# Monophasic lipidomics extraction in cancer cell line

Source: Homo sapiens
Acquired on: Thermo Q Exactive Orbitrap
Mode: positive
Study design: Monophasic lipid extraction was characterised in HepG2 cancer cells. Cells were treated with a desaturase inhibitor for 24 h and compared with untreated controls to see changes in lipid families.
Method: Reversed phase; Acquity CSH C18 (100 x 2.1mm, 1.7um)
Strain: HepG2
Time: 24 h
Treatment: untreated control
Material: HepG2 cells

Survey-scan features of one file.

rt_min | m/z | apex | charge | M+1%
12.68 | 840.766 | 2.1e5 | 1 | 56
12.69 | 936.860 | 8.2e5 | 1 | 68
12.69 | 962.876 | 5.6e5 | 1 | 64
12.69 | 950.876 | 2.9e5 | 1 | 64
12.70 | 866.782 | 9.4e5 | 1 | 59
12.70 | 871.737 | 3.5e5 | 1 | 60
12.71 | 666.677 | 3.8e5 | 1 | 51
12.71 | 892.797 | 6.7e5 | 1 | 66
12.71 | 897.752 | 2.8e5 | 1 | 54
12.72 | 782.724 | 5.7e5 | 1 | 53
12.72 | 796.739 | 2.3e5 | 1 | 55
12.73 | 712.646 | 1.2e6 | 1 | 50
12.73 | 636.666 | 7.5e5 | 1 | 46
12.73 | 723.771 | 3.3e5 | 1 | 51
12.73 | 717.601 | 2.5e5 | 1 | 52
12.74 | 951.803 | 3.5e5 | 1 | 72
12.74 | 814.693 | 3.1e5 | 1 | 69
12.75 | 808.740 | 1.8e6 | 1 | 57
12.75 | 909.745 | 3.9e5 | 1 | 73
12.76 | 738.662 | 5.8e6 | 1 | 48
12.76 | 887.689 | 2.2e6 | 1 | 66
12.76 | 743.617 | 1.0e6 | 1 | 51
12.76 | 864.701 | 8.2e5 | 1 | 82
12.76 | 903.663 | 7.5e5 | 1 | 65
12.76 | 822.755 | 7.3e5 | 1 | 59
12.77 | 681.582 | 6.0e5 | 1 | 50
12.77 | 880.719 | 5.1e5 | 1 | 66
12.77 | 861.839 | 2.5e5 | 1 | 55
12.77 | 759.593 | 2.3e5 | - | -
12.77 | 774.734 | 2.3e5 | 1 | 55
12.78 | 834.755 | 2.2e6 | 1 | 59
12.78 | 769.632 | 1.5e6 | 1 | 53
12.78 | 678.677 | 6.3e5 | 1 | 46
12.78 | 785.607 | 3.4e5 | - | -
12.80 | 655.567 | 5.7e5 | 1 | 43
12.85 | 809.544 | 4.8e5 | 1 | 51
12.85 | 929.503 | 2.1e5 | 1 | 49
12.85 | 787.562 | 2.7e5 | 1 | 50
12.89 | 811.623 | 2.1e5 | 1 | 62
12.89 | 795.648 | 9.0e5 | 1 | 55
12.90 | 871.737 | 2.4e5 | 1 | 64
12.92 | 936.859 | 8.4e5 | 1 | 65
12.92 | 840.766 | 2.6e5 | 1 | 54
12.92 | 866.781 | 1.6e6 | 1 | 60
12.92 | 962.874 | 6.7e5 | 1 | 63
12.94 | 892.796 | 1.4e6 | 1 | 64
12.94 | 919.814 | 3.2e5 | - | -
12.94 | 950.874 | 2.8e5 | 1 | 66
12.94 | 575.504 | 2.1e6 | 1 | 41
12.94 | 547.473 | 2.0e6 | 1 | 38
12.94 | 976.890 | 2.7e5 | - | -
12.94 | 916.740 | 2.2e5 | 1 | 61
12.95 | 880.796 | 2.6e5 | 1 | 62
12.96 | 860.771 | 1.9e6 | 1 | 61
12.97 | 864.765 | 5.8e5 | 1 | 58
12.97 | 942.755 | 3.2e5 | 1 | 66
12.97 | 906.812 | 2.8e5 | - | -
12.97 | 1128.317 | 2.1e5 | 1 | 105
12.98 | 918.811 | 4.3e5 | - | -
12.98 | 934.844 | 4.2e5 | 1 | 71
12.98 | 988.890 | 2.6e5 | 1 | 66
12.98 | 399.326 | 2.4e5 | 1 | 29
12.99 | 886.787 | 1.3e6 | 1 | 62
12.99 | 890.781 | 5.6e5 | 1 | 63
13.00 | 680.692 | 7.7e5 | 1 | 48
13.00 | 916.796 | 2.5e5 | - | -
13.00 | 828.709 | 2.3e5 | 1 | 56
13.01 | 837.839 | 4.4e5 | 1 | 58
13.01 | 750.734 | 4.3e5 | 1 | 55
13.01 | 732.724 | 3.4e5 | 1 | 56
13.02 | 840.708 | 3.4e6 | 1 | 57
13.02 | 910.786 | 6.5e5 | 1 | 64
13.02 | 726.662 | 4.6e5 | 1 | 53
13.03 | 934.881 | 3.3e5 | 1 | 66
13.04 | 752.677 | 2.6e6 | 1 | 51
13.04 | 936.802 | 1.5e6 | 1 | 68
13.04 | 573.488 | 1.1e6 | 1 | 41
13.04 | 822.755 | 6.5e5 | 1 | 56
13.04 | 601.520 | 6.1e5 | 1 | 44
13.04 | 950.817 | 4.0e5 | 1 | 71
13.04 | 908.769 | 2.4e5 | 1 | 63
13.05 | 776.750 | 1.5e6 | 1 | 53
13.05 | 724.718 | 6.4e5 | 1 | 53
13.05 | 871.679 | 5.0e5 | 1 | 71
13.05 | 863.855 | 1.7e6 | 1 | 61
13.05 | 877.870 | 7.9e5 | 1 | 60
13.06 | 892.740 | 5.2e6 | 1 | 70
13.06 | 778.693 | 3.2e6 | 1 | 55
13.06 | 962.818 | 8.7e5 | 1 | 68
13.06 | 976.833 | 2.7e5 | 1 | 68
13.07 | 848.771 | 9.6e5 | 1 | 63
13.07 | 783.649 | 2.8e5 | 1 | 57
13.09 | 898.698 | 2.6e5 | - | -
13.09 | 968.771 | 3.0e5 | 1 | 71
13.10 | 969.836 | 1.2e6 | 1 | 69
13.10 | 599.504 | 2.7e5 | 1 | 39
13.12 | 995.852 | 3.4e5 | 1 | 63
13.13 | 897.695 | 3.9e5 | - | -
13.13 | 930.812 | 3.5e5 | 1 | 64
13.13 | 860.734 | 3.0e5 | 1 | 58
13.14 | 804.709 | 1.7e6 | 1 | 58
13.14 | 874.787 | 7.6e5 | 1 | 65
13.15 | 821.664 | 5.5e5 | 1 | 55
13.15 | 900.803 | 4.1e5 | 1 | 56
13.17 | 919.758 | 8.4e5 | - | -
13.17 | 912.803 | 6.3e5 | 1 | 65
13.17 | 988.833 | 2.3e5 | 1 | 66
13.18 | 964.890 | 4.3e5 | 1 | 70
13.18 | 990.905 | 2.4e5 | 1 | 64
13.18 | 809.664 | 2.3e5 | - | -
13.18 | 866.781 | 2.2e5 | 1 | 55
13.19 | 894.812 | 7.8e5 | 1 | 64
13.19 | 920.828 | 4.8e5 | 1 | 67
13.19 | 926.821 | 2.2e5 | 1 | 63
13.20 | 899.768 | 2.6e5 | 1 | 43
13.24 | 452.844 | 2.4e5 | - | -
13.24 | 950.801 | 2.5e6 | 1 | 68
13.24 | 949.802 | 1.9e6 | - | -
13.24 | 262.907 | 7.0e5 | - | -
13.24 | 965.817 | 4.2e5 | 1 | 49
13.24 | 964.815 | 4.2e5 | - | -
13.24 | 954.757 | 3.7e5 | 1 | 63
13.24 | 909.749 | 2.8e5 | 1 | 26
13.25 | 863.692 | 2.1e6 | 1 | 75
13.25 | 885.673 | 1.6e6 | 1 | 67
13.25 | 382.866 | 9.0e5 | - | -
13.25 | 907.728 | 7.4e5 | 1 | 72
13.25 | 847.679 | 5.9e5 | 1 | 59
13.25 | 901.646 | 3.4e5 | 1 | 67
13.25 | 600.803 | 3.3e5 | - | -
13.25 | 922.765 | 3.2e5 | 1 | 81
13.25 | 502.825 | 2.7e5 | - | -
13.26 | 938.819 | 3.5e5 | 1 | 63
13.26 | 480.844 | 2.6e5 | - | -
13.26 | 360.884 | 2.0e5 | - | -
13.27 | 873.695 | 4.6e5 | 1 | 64
13.27 | 474.826 | 2.3e5 | - | -
13.29 | 810.753 | 1.8e6 | 1 | 57
13.29 | 745.632 | 1.2e6 | 1 | 48
13.29 | 968.770 | 7.5e5 | 1 | 65
13.29 | 994.785 | 7.2e5 | 1 | 77
13.29 | 776.750 | 6.9e5 | 1 | 47
13.29 | 824.771 | 6.1e5 | 1 | 48
13.29 | 863.853 | 5.5e5 | 1 | 62
13.29 | 782.723 | 2.8e5 | 1 | 46
13.29 | 841.803 | 2.5e5 | 1 | 54
13.29 | 776.679 | 2.2e5 | 1 | 47
13.31 | 771.648 | 5.5e6 | 1 | 51
13.31 | 842.723 | 3.7e6 | 1 | 62
13.31 | 850.785 | 3.1e6 | 1 | 59
13.31 | 771.723 | 1.7e6 | 1 | 56
13.31 | 787.622 | 1.4e6 | 1 | 56
13.31 | 808.739 | 1.3e6 | 1 | 56
13.31 | 889.868 | 8.6e5 | 1 | 73
13.31 | 877.868 | 6.9e5 | 1 | 74
13.31 | 903.884 | 4.0e5 | 1 | 59
13.31 | 917.621 | 3.2e5 | 1 | 65
13.31 | 891.606 | 3.1e5 | 1 | 64
13.31 | 854.722 | 3.1e5 | 1 | 49
13.32 | 797.663 | 5.9e6 | 1 | 53
13.32 | 802.764 | 1.4e6 | 1 | 63
13.32 | 822.751 | 8.0e5 | 1 | 54
13.32 | 790.765 | 7.2e5 | 1 | 56
13.32 | 495.441 | 4.8e5 | 1 | 33
13.32 | 784.754 | 2.7e5 | 1 | 64
13.32 | 857.842 | 2.6e5 | 1 | 57
13.32 | 488.482 | 2.3e5 | 1 | 41
13.32 | 467.409 | 2.2e5 | - | -
13.33 | 813.636 | 1.8e6 | 1 | 58
13.33 | 521.456 | 1.1e6 | 1 | 36
13.33 | 738.733 | 2.9e5 | 1 | 55
13.34 | 906.754 | 9.7e5 | 1 | 64
13.34 | 549.488 | 7.7e5 | 1 | 36
13.34 | 493.425 | 4.6e5 | 1 | 36
13.35 | 876.800 | 4.3e6 | 1 | 62
13.35 | 834.754 | 1.8e6 | 1 | 55
13.35 | 848.769 | 1.2e6 | 1 | 59
13.35 | 793.773 | 3.5e5 | 1 | 24
13.35 | 886.747 | 3.1e5 | 1 | 70
13.35 | 775.682 | 2.2e5 | - | -
13.35 | 792.111 | 2.0e5 | 1 | 57
13.35 | 547.472 | 1.4e6 | 1 | 35
13.35 | 706.707 | 2.7e5 | 1 | 57
13.35 | 912.761 | 2.5e5 | 1 | 59
13.36 | 821.732 | 5.0e6 | - | -
13.36 | 869.741 | 3.9e6 | - | -
13.36 | 819.645 | 5.4e5 | 1 | 27
13.36 | 603.535 | 4.0e5 | - | -
13.37 | 918.754 | 1.4e6 | - | -
13.37 | 818.659 | 7.0e5 | 1 | 62
13.37 | 519.441 | 3.2e5 | 1 | 39
13.39 | 610.541 | 3.0e5 | 1 | 43
13.40 | 944.770 | 1.3e6 | 1 | 66
13.40 | 875.788 | 5.6e5 | - | -
13.41 | 902.816 | 3.6e6 | 1 | 64
13.41 | 830.722 | 2.1e6 | 1 | 61
13.41 | 601.519 | 1.9e6 | 1 | 48
13.41 | 822.735 | 7.8e5 | - | -
13.41 | 894.806 | 3.6e5 | 1 | 45
13.41 | 932.769 | 3.3e5 | 1 | 75
13.41 | 914.754 | 2.6e5 | 1 | 59
13.42 | 860.770 | 1.6e6 | 1 | 64
13.42 | 856.738 | 1.6e6 | 1 | 63
13.42 | 874.785 | 9.2e5 | - | -
13.44 | 839.651 | 1.6e6 | 1 | 64
13.44 | 573.488 | 3.8e5 | 1 | 42
13.44 | 863.753 | 2.1e5 | - | -
13.45 | 823.678 | 5.5e6 | 1 | 59
13.45 | 367.336 | 2.1e6 | 1 | 32
13.45 | 892.793 | 5.6e5 | 1 | 68
13.46 | 914.816 | 4.4e6 | 1 | 66
13.46 | 754.692 | 1.6e6 | 1 | 56
13.46 | 962.873 | 2.1e5 | 1 | 60
13.47 | 996.800 | 4.5e5 | 1 | 86
13.47 | 918.810 | 4.1e5 | 1 | 71
13.47 | 824.767 | 3.3e5 | 1 | 54
13.47 | 759.647 | 3.1e5 | 1 | 37
13.47 | 758.645 | 2.2e5 | - | -
13.48 | 970.785 | 1.6e6 | 1 | 76
13.49 | 901.806 | 3.1e5 | - | -
13.50 | 849.693 | 4.5e6 | 1 | 59
13.50 | 865.667 | 1.1e6 | 1 | 58
13.50 | 943.637 | 3.6e5 | 1 | 54
13.51 | 969.652 | 3.1e5 | - | -
13.52 | 778.765 | 1.3e6 | 1 | 53
13.52 | 865.868 | 1.1e6 | 1 | 61
13.52 | 879.884 | 6.5e5 | 1 | 60
13.54 | 873.694 | 1.4e6 | 1 | 60
13.54 | 938.815 | 1.1e6 | 1 | 60
13.54 | 889.668 | 4.1e5 | 1 | 58
13.55 | 899.709 | 4.5e6 | 1 | 64
13.55 | 804.780 | 4.1e6 | 1 | 56
13.55 | 891.884 | 3.6e6 | 1 | 65
13.55 | 964.831 | 3.1e6 | 1 | 68
13.55 | 905.899 | 2.0e6 | 1 | 63
13.55 | 978.847 | 1.3e6 | 1 | 71
13.55 | 915.683 | 1.1e6 | 1 | 63
13.55 | 936.800 | 6.3e5 | 1 | 69
13.55 | 952.832 | 4.7e5 | 1 | 72
13.55 | 826.760 | 2.7e5 | 1 | 48
13.55 | 708.722 | 2.6e5 | 1 | 52
13.57 | 770.705 | 2.8e6 | 1 | 51
13.57 | 990.847 | 1.7e6 | 1 | 72
13.57 | 683.599 | 1.2e6 | 1 | 46
13.57 | 784.721 | 8.6e5 | 1 | 46
13.57 | 1004.863 | 6.9e5 | 1 | 79
13.57 | 962.816 | 3.8e5 | 1 | 69
13.57 | 756.695 | 3.4e5 | 1 | 28
13.57 | 1019.668 | 2.7e5 | 1 | 71
13.57 | 752.749 | 2.6e5 | 1 | 54
13.57 | 1049.896 | 2.2e5 | 1 | 67
13.57 | 742.674 | 2.1e5 | 1 | 52
13.58 | 925.724 | 2.9e6 | 1 | 70
13.58 | 850.785 | 2.1e6 | 1 | 57
13.58 | 785.663 | 1.4e6 | 1 | 49
13.58 | 705.582 | 1.1e6 | 1 | 46
13.58 | 941.698 | 7.8e5 | 1 | 60
13.58 | 996.800 | 4.8e5 | 1 | 78
13.58 | 801.637 | 2.7e5 | 1 | 51
13.59 | 811.679 | 2.7e6 | 1 | 56
13.59 | 827.653 | 5.7e5 | 1 | 51
13.59 | 1022.815 | 3.5e5 | 1 | 71
13.59 | 1023.882 | 2.9e5 | 1 | 64
13.59 | 931.635 | 2.8e5 | 1 | 45
13.60 | 365.320 | 3.1e5 | 1 | 31
13.61 | 866.777 | 3.2e5 | 1 | 63
13.62 | 837.694 | 2.1e6 | 1 | 57
13.62 | 301.141 | 6.6e5 | - | -
13.62 | 888.764 | 3.9e5 | 1 | 61
13.62 | 892.792 | 3.5e5 | 1 | 75
13.62 | 854.672 | 2.9e5 | 1 | 44
13.62 | 958.842 | 2.5e5 | 1 | 77
13.62 | 413.266 | 2.2e5 | - | -
13.63 | 382.865 | 7.5e5 | - | -
13.63 | 262.907 | 5.6e5 | - | -
13.64 | 249.253 | 3.6e5 | - | -
13.64 | 600.801 | 2.6e5 | - | -
13.65 | 1016.864 | 3.6e5 | 1 | 67
13.66 | 951.741 | 7.5e5 | 1 | 69
13.66 | 852.710 | 3.2e5 | - | -
13.66 | 995.668 | 2.2e5 | 1 | 72
13.66 | 502.825 | 2.2e5 | - | -
13.66 | 967.713 | 2.1e5 | 1 | 67
13.66 | 957.652 | 2.1e5 | - | -
13.67 | 875.709 | 2.9e6 | 1 | 62
13.67 | 409.383 | 4.6e5 | 1 | 31
13.67 | 853.667 | 4.3e5 | - | -
13.67 | 878.727 | 2.5e5 | 1 | 37
13.68 | 946.785 | 5.3e6 | 1 | 69
13.68 | 928.832 | 1.8e6 | 1 | 66
13.69 | 863.710 | 8.3e5 | 1 | 55
13.72 | 688.603 | 9.8e5 | 1 | 54
13.73 | 972.801 | 1.7e6 | 1 | 78
13.73 | 603.535 | 1.3e6 | 1 | 46
13.74 | 940.832 | 3.1e6 | 1 | 66
13.74 | 966.848 | 2.7e6 | 1 | 69
13.74 | 901.725 | 2.5e6 | 1 | 67
13.74 | 954.847 | 1.2e6 | 1 | 68
13.74 | 891.683 | 7.4e5 | 1 | 59
13.74 | 917.700 | 6.8e5 | 1 | 61
13.74 | 912.801 | 6.4e5 | 1 | 68
13.74 | 938.818 | 5.4e5 | 1 | 69
13.74 | 943.850 | 4.7e5 | 1 | 35
13.74 | 926.818 | 3.6e5 | 1 | 53
13.74 | 952.833 | 3.4e5 | 1 | 54
13.74 | 1006.880 | 3.3e5 | - | -
13.74 | 994.873 | 2.7e5 | - | -
13.74 | 943.717 | 2.1e5 | 1 | 73
13.75 | 980.862 | 9.9e5 | 1 | 64
13.75 | 891.883 | 4.3e5 | 1 | 61
13.75 | 917.897 | 2.4e5 | 1 | 60
13.75 | 997.801 | 2.1e5 | - | -
13.76 | 804.782 | 7.4e5 | 1 | 60
13.76 | 708.663 | 3.2e5 | - | -
13.77 | 908.769 | 5.5e6 | 1 | 66
13.77 | 934.785 | 3.5e6 | 1 | 78
13.77 | 882.752 | 1.7e6 | 1 | 61
13.77 | 773.666 | 9.3e5 | 1 | 52
13.77 | 998.816 | 6.8e5 | 1 | 67
13.77 | 490.498 | 5.2e5 | - | -
13.77 | 830.799 | 5.0e5 | - | -
13.77 | 859.861 | 4.6e5 | 1 | 50
13.77 | 937.798 | 3.0e5 | - | -
13.79 | 838.784 | 4.1e6 | 1 | 58
13.79 | 815.654 | 2.3e6 | 1 | 53
13.79 | 852.802 | 1.4e6 | 1 | 57
13.79 | 851.790 | 1.2e6 | - | -
13.79 | 516.513 | 6.0e5 | 1 | 24
13.79 | 919.635 | 5.0e5 | - | -
13.79 | 831.800 | 4.9e5 | - | -
13.79 | 920.825 | 2.1e5 | - | -
13.81 | 523.473 | 2.2e6 | 1 | 28
13.81 | 837.773 | 1.5e6 | - | -
13.81 | 495.441 | 1.4e6 | 1 | 46
13.81 | 828.702 | 5.4e5 | - | -
13.81 | 777.700 | 4.0e5 | - | -
13.82 | 916.777 | 6.0e5 | 1 | 51
13.83 | 575.503 | 5.2e6 | 1 | 40
13.83 | 547.472 | 4.5e6 | 1 | 38
13.83 | 841.668 | 3.9e6 | 1 | 59
13.83 | 521.456 | 3.9e6 | 1 | 43
13.83 | 876.795 | 3.3e6 | 1 | 63
13.83 | 803.711 | 1.2e6 | 1 | 66
13.83 | 820.121 | 1.2e6 | 2 | 91
13.83 | 794.133 | 5.7e5 | - | -
13.83 | 942.789 | 5.2e5 | - | -
13.83 | 795.299 | 4.8e5 | - | -
13.83 | 916.763 | 4.0e5 | - | -
13.83 | 663.453 | 3.5e5 | - | -
13.84 | 862.787 | 4.1e6 | 1 | 62
13.84 | 846.096 | 7.1e5 | - | -
13.84 | 732.600 | 6.4e5 | 1 | 33
13.84 | 578.523 | 4.7e5 | - | -
13.84 | 894.832 | 4.6e5 | - | -
13.84 | 960.802 | 4.5e5 | - | -
13.84 | 1007.885 | 2.7e5 | - | -
13.86 | 973.804 | 1.3e6 | - | -
13.86 | 947.788 | 1.2e6 | - | -
13.86 | 945.650 | 1.0e6 | 1 | 65
13.86 | 830.732 | 5.5e5 | 1 | 72
13.86 | 847.411 | 5.2e5 | - | -
13.87 | 846.110 | 8.4e5 | 1 | 67
13.87 | 889.724 | 2.9e5 | - | -
13.87 | 943.794 | 2.3e5 | - | -
13.87 | 946.844 | 2.2e5 | - | -
13.88 | 848.417 | 3.2e5 | - | -
13.88 | 961.803 | 3.0e5 | - | -
13.88 | 1121.999 | 2.6e5 | - | -
13.88 | 549.415 | 2.0e5 | - | -
13.89 | 867.682 | 4.2e6 | 1 | 61
13.89 | 847.843 | 2.2e6 | - | -
13.89 | 846.822 | 2.2e6 | - | -
13.89 | 971.667 | 1.7e6 | 1 | 60
13.89 | 928.833 | 1.6e6 | 1 | 69
13.89 | 846.863 | 1.4e6 | - | -
13.89 | 846.622 | 9.2e5 | - | -
13.89 | 829.727 | 9.1e5 | - | -
13.89 | 601.519 | 8.6e5 | 1 | 37
13.89 | 370.355 | 8.4e5 | - | -
13.89 | 855.745 | 5.3e5 | - | -
13.89 | 863.710 | 3.7e5 | 1 | 26
13.89 | 258.097 | 2.1e5 | - | -
13.89 | 377.167 | 2.1e5 | - | -
13.90 | 959.875 | 3.0e5 | - | -
13.93 | 573.487 | 9.1e5 | 1 | 35
13.93 | 1091.628 | 4.6e5 | 1 | 53
13.93 | 872.082 | 3.1e5 | 1 | 66
13.94 | 893.699 | 2.5e6 | 1 | 63
13.94 | 872.858 | 1.6e6 | - | -
13.94 | 997.685 | 1.2e6 | 1 | 58
13.94 | 853.806 | 6.2e5 | - | -
13.94 | 1117.642 | 3.6e5 | 1 | 64
13.94 | 787.682 | 2.4e5 | - | -
13.94 | 873.107 | 2.2e5 | - | -
13.95 | 782.723 | 6.1e6 | 1 | 52
13.95 | 367.335 | 6.6e5 | 1 | 27
13.95 | 968.804 | 2.6e5 | - | -
13.95 | 873.427 | 2.3e5 | - | -
13.96 | 915.743 | 3.5e5 | 1 | 62
13.96 | 856.748 | 2.8e5 | 1 | 58
